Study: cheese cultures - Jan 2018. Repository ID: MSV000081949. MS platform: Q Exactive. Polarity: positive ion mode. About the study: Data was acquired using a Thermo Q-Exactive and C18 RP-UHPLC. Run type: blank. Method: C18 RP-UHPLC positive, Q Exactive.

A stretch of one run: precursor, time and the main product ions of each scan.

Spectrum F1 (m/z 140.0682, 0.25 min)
Large [> 33 %]: 140.0682, 74.0967
Medium [8–33 %]: 116.9658, 116.9719, 100.0243
Small [≤ 8 %]: 56.9653, 80.9452, 114.0889, 118.0350, 57.9352

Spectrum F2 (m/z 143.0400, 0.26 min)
Large [> 33 %]: 120.0236, 84.9598
Medium [8–33 %]: 97.0076, 102.9702
Small [≤ 8 %]: 102.0130, 120.9808, 78.9972, 102.0218

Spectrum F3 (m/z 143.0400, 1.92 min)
Large [> 33 %]: 120.0235, 84.9597, 79.0180, 88.0231
Medium [8–33 %]: 97.0076, 102.9702, 70.0128
Small [≤ 8 %]: 102.0130, 56.9652, 120.9806

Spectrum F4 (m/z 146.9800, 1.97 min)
Large [> 33 %]: 123.9644, 124.0148
Medium [8–33 %]: 122.0190, 128.9507, 97.0074, 64.9276, 123.0230, 88.9527, 142.0256, 146.9809

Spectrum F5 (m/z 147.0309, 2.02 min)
Large [> 33 %]: 123.9643, 124.0149
Medium [8–33 %]: 122.0191, 64.9276, 97.0078, 105.9537, 123.0230, 88.9526, 142.0257, 128.9510

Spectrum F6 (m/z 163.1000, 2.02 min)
Large [> 33 %]: 100.0243, 118.0349
Medium [8–33 %]: 163.0979, 139.9822, 140.0297, 82.0139, 123.0405, 116.9660
Small [≤ 8 %]: 80.9453

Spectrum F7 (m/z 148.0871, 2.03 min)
Large [> 33 %]: 148.0867
Medium [8–33 %]: 97.0076, 125.9609, 130.9664, 124.0147, 107.9503, 89.9398, 121.0284, 88.9525
Small [≤ 8 %]: 130.0078

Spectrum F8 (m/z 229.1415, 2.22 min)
Large [> 33 %]: 229.1411
Small [≤ 8 %]: 103.0910, 90.0699, 65.9045

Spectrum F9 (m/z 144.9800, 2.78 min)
Large [> 33 %]: 121.9660
Medium [8–33 %]: 62.9294, 103.9554, 144.9820

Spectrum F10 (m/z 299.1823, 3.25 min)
Large [> 33 %]: 299.1828
Small [≤ 8 %]: 162.9979, 197.0923, 201.0377, 130.9431, 73.9265

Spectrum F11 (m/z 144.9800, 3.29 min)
Large [> 33 %]: 121.9660
Medium [8–33 %]: 62.9294, 144.9820, 103.9554

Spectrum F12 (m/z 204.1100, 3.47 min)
Large [> 33 %]: 113.9635, 131.9740
Medium [8–33 %]: 204.1109, 163.0969, 122.0713, 187.0981, 162.1021, 186.1028
Small [≤ 8 %]: 146.0715, 164.0817

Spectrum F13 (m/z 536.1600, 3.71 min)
Large [> 33 %]: 299.0610, 167.0553
Medium [8–33 %]: 91.0573, 149.0447, 300.0615, 281.0503, 344.9769, 415.0349, 73.0470, 239.0945

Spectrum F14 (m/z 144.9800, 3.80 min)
Large [> 33 %]: 121.9661
Medium [8–33 %]: 62.9294, 144.9821, 103.9555

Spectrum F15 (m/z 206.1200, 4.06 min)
Large [> 33 %]: 115.9640
Medium [8–33 %]: 133.9746, 184.0014, 58.0655, 156.9908, 165.1135, 164.1182, 116.0528, 165.9911
Small [≤ 8 %]: 123.0440

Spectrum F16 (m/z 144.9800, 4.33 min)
Large [> 33 %]: 121.9661
Medium [8–33 %]: 62.9294, 144.9821, 103.9555

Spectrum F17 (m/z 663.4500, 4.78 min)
Large [> 33 %]: 495.2670, 439.2013, 383.1407, 551.3270, 57.0703
Medium [8–33 %]: 71.0859, 327.0782, 85.1012, 95.0854, 71.0495

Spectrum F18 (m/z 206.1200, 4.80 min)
Large [> 33 %]: 115.9640, 133.9746
Medium [8–33 %]: 184.0015, 156.9905, 165.9909
Small [≤ 8 %]: 165.1134, 58.0656, 116.0528, 116.9718, 164.1182

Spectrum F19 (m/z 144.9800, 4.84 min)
Large [> 33 %]: 121.9661
Medium [8–33 %]: 62.9294, 144.9821, 103.9555

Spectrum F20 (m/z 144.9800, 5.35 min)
Large [> 33 %]: 121.9661
Medium [8–33 %]: 62.9294, 144.9820, 103.9554

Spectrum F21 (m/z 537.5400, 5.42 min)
Large [> 33 %]: 282.2784, 281.2947
Medium [8–33 %]: 299.3064
Small [≤ 8 %]: 283.2824, 81.0696, 57.0703

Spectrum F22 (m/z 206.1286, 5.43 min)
Large [> 33 %]: 115.9640, 133.9747
Medium [8–33 %]: 165.1136, 184.0014, 58.0655, 156.9907, 165.9903
Small [≤ 8 %]: 206.1312, 123.0438, 116.0528

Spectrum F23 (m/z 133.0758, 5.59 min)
Large [> 33 %]: 89.0019, 98.0071, 133.0759
Medium [8–33 %]: 117.9592, 90.0005, 110.0597, 112.0179
Small [≤ 8 %]: 99.0060, 88.0042, 89.0595

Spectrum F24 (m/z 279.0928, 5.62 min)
Large [> 33 %]: 279.0924
Medium [8–33 %]: 219.0569
Small [≤ 8 %]: 239.8758, 264.7487

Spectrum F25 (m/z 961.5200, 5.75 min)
Large [> 33 %]: 90.9766, 158.9639, 226.9513
Small [≤ 8 %]: 294.9385, 264.2658, 306.0325, 587.7090

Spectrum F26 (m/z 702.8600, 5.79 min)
Large [> 33 %]: 226.9514, 158.9640, 90.9766
Medium [8–33 %]: 362.9252
Small [≤ 8 %]: 294.9388

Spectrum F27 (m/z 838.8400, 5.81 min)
Large [> 33 %]: 226.9515, 158.9640, 90.9766
Medium [8–33 %]: 362.9254, 430.9125

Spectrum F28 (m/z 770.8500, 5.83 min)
Large [> 33 %]: 226.9514, 158.9640, 90.9766
Medium [8–33 %]: 362.9258
Small [≤ 8 %]: 430.9148

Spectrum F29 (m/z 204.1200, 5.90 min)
Large [> 33 %]: 113.9636, 131.9741
Medium [8–33 %]: 154.9901
Small [≤ 8 %]: 72.9373, 112.9665

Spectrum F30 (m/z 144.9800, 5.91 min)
Large [> 33 %]: 121.9660
Medium [8–33 %]: 62.9294, 103.9555, 144.9820

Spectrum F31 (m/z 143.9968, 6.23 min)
Large [> 33 %]: 79.0180, 88.0231
Medium [8–33 %]: 70.0128, 56.9652
Small [≤ 8 %]: 122.0191, 84.9597, 121.9660

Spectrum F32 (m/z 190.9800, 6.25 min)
Large [> 33 %]: 105.9629, 128.0191
Medium [8–33 %]: 149.0824, 149.9529, 146.0297, 167.9630, 149.0231, 166.9874, 140.0299, 148.0874

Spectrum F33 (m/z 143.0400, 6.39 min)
Large [> 33 %]: 79.0180, 88.0231
Medium [8–33 %]: 70.0128, 120.0235, 56.9652, 84.9597
Small [≤ 8 %]: 97.0075, 60.9580

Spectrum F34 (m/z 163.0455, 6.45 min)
Large [> 33 %]: 100.0243, 140.0297, 163.0459
Medium [8–33 %]: 118.0348, 139.9819, 82.0138, 123.0400, 121.9576, 140.9722, 116.9658

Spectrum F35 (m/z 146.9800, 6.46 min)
Large [> 33 %]: 123.9643, 124.0147, 122.0191
Medium [8–33 %]: 123.0228, 64.9275, 105.9538, 97.0074, 128.9506, 146.9804, 102.9892

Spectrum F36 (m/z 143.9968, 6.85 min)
Large [> 33 %]: 84.9597, 122.0191, 120.0235
Medium [8–33 %]: 79.0180, 102.9702, 97.0076, 88.0231
Small [≤ 8 %]: 120.9806, 102.0128, 78.9971

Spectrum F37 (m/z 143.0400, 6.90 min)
Large [> 33 %]: 120.0235, 84.9598
Medium [8–33 %]: 97.0076, 102.9702, 79.0180
Small [≤ 8 %]: 102.0129, 88.0232, 120.9808, 78.9971, 143.0400

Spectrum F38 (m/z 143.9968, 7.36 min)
Large [> 33 %]: 84.9597, 122.0191, 120.0235
Medium [8–33 %]: 102.9701, 97.0075, 79.0179
Small [≤ 8 %]: 120.9807, 88.0231, 121.9661

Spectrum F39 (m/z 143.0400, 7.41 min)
Large [> 33 %]: 120.0235, 84.9597
Medium [8–33 %]: 102.9702, 97.0075, 79.0180, 88.0232
Small [≤ 8 %]: 102.0128, 120.9808, 78.9971, 143.0397

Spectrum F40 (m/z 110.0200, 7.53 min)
Large [> 33 %]: 87.0041
Medium [8–33 %]: 79.0180, 96.0094
Small [≤ 8 %]: 56.9653, 77.9989, 88.0044, 88.0231, 72.9374

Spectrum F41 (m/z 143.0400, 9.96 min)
Large [> 33 %]: 120.0235, 79.0180, 84.9597, 88.0231
Medium [8–33 %]: 97.0075, 102.9702, 70.0128, 56.9652
Small [≤ 8 %]: 102.0130, 120.9808

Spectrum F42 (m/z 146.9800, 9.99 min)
Large [> 33 %]: 124.0148, 123.9643
Medium [8–33 %]: 122.0192, 123.0226, 97.0076, 128.9506, 64.9276, 105.9537, 142.0252, 88.9526

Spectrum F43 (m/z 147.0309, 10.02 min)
Large [> 33 %]: 124.0148, 123.9643
Medium [8–33 %]: 122.0191, 64.9275, 97.0076, 105.9537, 142.0253, 128.9505, 123.0228, 88.9525

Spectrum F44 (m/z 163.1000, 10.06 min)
Large [> 33 %]: 100.0242, 163.0977, 118.0348
Medium [8–33 %]: 139.9821, 82.0139, 140.0296, 116.9661
Small [≤ 8 %]: 123.0404, 80.9452

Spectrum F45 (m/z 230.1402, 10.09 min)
Large [> 33 %]: 230.1403
Medium [8–33 %]: 148.0865
Small [≤ 8 %]: 53.9209, 81.0674, 107.0598

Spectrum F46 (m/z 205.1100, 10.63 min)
Large [> 33 %]: 113.9636, 131.9741
Medium [8–33 %]: 154.9901
Small [≤ 8 %]: 72.9373

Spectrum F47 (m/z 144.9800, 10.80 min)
Large [> 33 %]: 121.9660
Medium [8–33 %]: 62.9294, 144.9820, 103.9554

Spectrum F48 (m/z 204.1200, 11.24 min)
Large [> 33 %]: 113.9637, 131.9743
Medium [8–33 %]: 163.0977, 187.0978, 122.0714, 154.9896, 162.1025, 186.1028
Small [≤ 8 %]: 163.0858, 146.0711

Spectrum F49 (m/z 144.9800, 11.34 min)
Large [> 33 %]: 121.9661
Medium [8–33 %]: 62.9294, 144.9821, 103.9555

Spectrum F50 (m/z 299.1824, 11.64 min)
Large [> 33 %]: 299.1827
Medium [8–33 %]: 162.9982
Small [≤ 8 %]: 79.9994, 248.0164, 95.0096, 80.0160

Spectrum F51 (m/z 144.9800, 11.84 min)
Large [> 33 %]: 121.9662
Medium [8–33 %]: 62.9294, 103.9555, 144.9821

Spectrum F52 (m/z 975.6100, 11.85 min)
Large [> 33 %]: 90.9767, 158.9638
Medium [8–33 %]: 226.9522, 101.0711
Small [≤ 8 %]: 489.9820, 319.1070, 166.9871, 212.2176

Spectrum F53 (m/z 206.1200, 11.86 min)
Large [> 33 %]: 115.9641, 133.9746
Medium [8–33 %]: 184.0014, 156.9907, 165.9908
Small [≤ 8 %]: 206.1172, 165.1138, 58.0655, 116.0527, 116.9718

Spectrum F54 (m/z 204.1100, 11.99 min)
Large [> 33 %]: 113.9637, 131.9742, 204.1113
Medium [8–33 %]: 163.0979, 162.1027, 187.0985, 122.0712, 163.0858
Small [≤ 8 %]: 134.0705

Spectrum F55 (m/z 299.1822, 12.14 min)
Large [> 33 %]: 299.1825
Medium [8–33 %]: 162.9975
Small [≤ 8 %]: 253.1777, 128.1127, 164.9029, 72.8969

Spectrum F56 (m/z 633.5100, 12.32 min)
Large [> 33 %]: 264.2680
Medium [8–33 %]: 265.2715, 278.2842, 352.2955
Small [≤ 8 %]: 95.0851, 282.2768, 580.9721, 591.5146, 102.9041

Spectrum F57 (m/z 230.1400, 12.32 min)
Large [> 33 %]: 230.1419
Medium [8–33 %]: 148.0868, 165.9628
Small [≤ 8 %]: 118.9495, 58.0654, 189.1143, 136.9602

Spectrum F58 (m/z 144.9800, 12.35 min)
Large [> 33 %]: 121.9660
Medium [8–33 %]: 62.9294, 144.9820, 103.9555

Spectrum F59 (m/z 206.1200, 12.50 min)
Large [> 33 %]: 115.9640
Medium [8–33 %]: 133.9745, 184.0015, 156.9904, 206.1174
Small [≤ 8 %]: 165.9907, 165.1129, 58.0656, 116.0529, 116.9716

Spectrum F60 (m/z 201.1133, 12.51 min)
Large [> 33 %]: 201.1138
Medium [8–33 %]: 90.9767, 160.0872, 117.9595, 159.1573, 161.0827
Small [≤ 8 %]: 161.0188, 159.0912, 64.9778, 195.0453

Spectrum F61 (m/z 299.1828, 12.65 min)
Large [> 33 %]: 299.1821
Medium [8–33 %]: 162.9981, 253.1787
Small [≤ 8 %]: 192.1462, 111.9801

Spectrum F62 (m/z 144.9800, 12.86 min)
Large [> 33 %]: 121.9661
Medium [8–33 %]: 62.9294, 144.9821, 103.9555

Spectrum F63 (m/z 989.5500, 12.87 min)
Large [> 33 %]: 90.9766, 158.9642, 226.9516
Small [≤ 8 %]: 396.9379, 454.8585, 177.2076, 859.5558, 861.6614, 86.9408, 516.8361

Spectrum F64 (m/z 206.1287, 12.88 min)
Large [> 33 %]: 115.9641, 133.9745
Medium [8–33 %]: 184.0018, 156.9908, 165.1138
Small [≤ 8 %]: 165.9913, 58.0656, 116.0530, 164.1183, 206.1319

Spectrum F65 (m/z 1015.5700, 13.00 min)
Large [> 33 %]: 90.9767, 226.9514, 158.9640
Small [≤ 8 %]: 499.6609, 185.1841, 79.0328, 162.9104, 119.9579, 55.9451

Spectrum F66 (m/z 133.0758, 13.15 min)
Large [> 33 %]: 89.0019, 98.0072, 133.0759
Medium [8–33 %]: 117.9593, 90.0006, 110.0602, 112.0178, 99.0057, 88.0042, 101.0113

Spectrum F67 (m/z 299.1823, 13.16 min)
Large [> 33 %]: 299.1825
Small [≤ 8 %]: 162.9979, 253.1770, 223.9644, 245.9365

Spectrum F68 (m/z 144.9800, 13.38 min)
Large [> 33 %]: 121.9661
Medium [8–33 %]: 62.9294, 144.9820, 103.9555

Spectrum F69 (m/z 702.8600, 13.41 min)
Large [> 33 %]: 226.9514, 158.9640, 90.9765
Small [≤ 8 %]: 362.9245, 348.2576, 563.8253, 234.1531, 227.2015, 617.4576, 343.7212

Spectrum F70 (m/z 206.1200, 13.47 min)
Large [> 33 %]: 115.9640, 133.9745
Medium [8–33 %]: 206.1172, 184.0014, 156.9907, 165.1133, 116.0529, 58.0655
Small [≤ 8 %]: 165.9907, 124.0871

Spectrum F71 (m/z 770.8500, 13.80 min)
Large [> 33 %]: 226.9514, 158.9639, 90.9766
Medium [8–33 %]: 362.9257
Small [≤ 8 %]: 294.9388, 430.9123

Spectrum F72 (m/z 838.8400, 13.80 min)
Large [> 33 %]: 226.9513, 158.9639, 90.9766
Medium [8–33 %]: 362.9255
Small [≤ 8 %]: 430.9132, 294.9383

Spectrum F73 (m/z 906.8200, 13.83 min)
Large [> 33 %]: 226.9514, 158.9639, 90.9765
Medium [8–33 %]: 362.9255, 430.9120
Small [≤ 8 %]: 283.0179

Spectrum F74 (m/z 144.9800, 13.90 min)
Large [> 33 %]: 121.9660
Medium [8–33 %]: 62.9294, 103.9554, 144.9820

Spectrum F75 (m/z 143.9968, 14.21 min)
Large [> 33 %]: 79.0180, 88.0231
Medium [8–33 %]: 70.0128, 56.9652
Small [≤ 8 %]: 122.0191, 121.9660, 84.9597

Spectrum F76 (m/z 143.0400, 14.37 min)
Large [> 33 %]: 79.0180, 88.0231
Medium [8–33 %]: 70.0128, 120.0235, 56.9652
Small [≤ 8 %]: 84.9597, 60.9580

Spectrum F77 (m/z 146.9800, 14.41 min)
Large [> 33 %]: 123.9643, 124.0148, 122.0192
Medium [8–33 %]: 123.0228, 64.9276, 146.9804, 128.9507, 105.9536, 97.0076, 64.9550

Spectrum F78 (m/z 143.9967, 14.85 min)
Large [> 33 %]: 84.9597, 122.0191, 120.0235
Medium [8–33 %]: 102.9702, 79.0180, 97.0075, 88.0231
Small [≤ 8 %]: 120.9807, 56.9651, 78.9971

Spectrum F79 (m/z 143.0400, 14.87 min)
Large [> 33 %]: 120.0235, 84.9597
Medium [8–33 %]: 79.0180, 97.0076, 88.0231, 102.9702
Small [≤ 8 %]: 102.0129, 120.9807, 70.0128, 78.9971

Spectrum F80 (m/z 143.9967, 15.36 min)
Large [> 33 %]: 84.9598, 122.0191, 120.0235
Medium [8–33 %]: 102.9702, 97.0076, 79.0180
Small [≤ 8 %]: 120.9808, 88.0232

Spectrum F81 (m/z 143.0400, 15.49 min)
Large [> 33 %]: 120.0235, 84.9598, 79.0180
Medium [8–33 %]: 88.0231, 97.0076, 102.9702
Small [≤ 8 %]: 102.0130, 70.0128, 120.9808, 56.9652
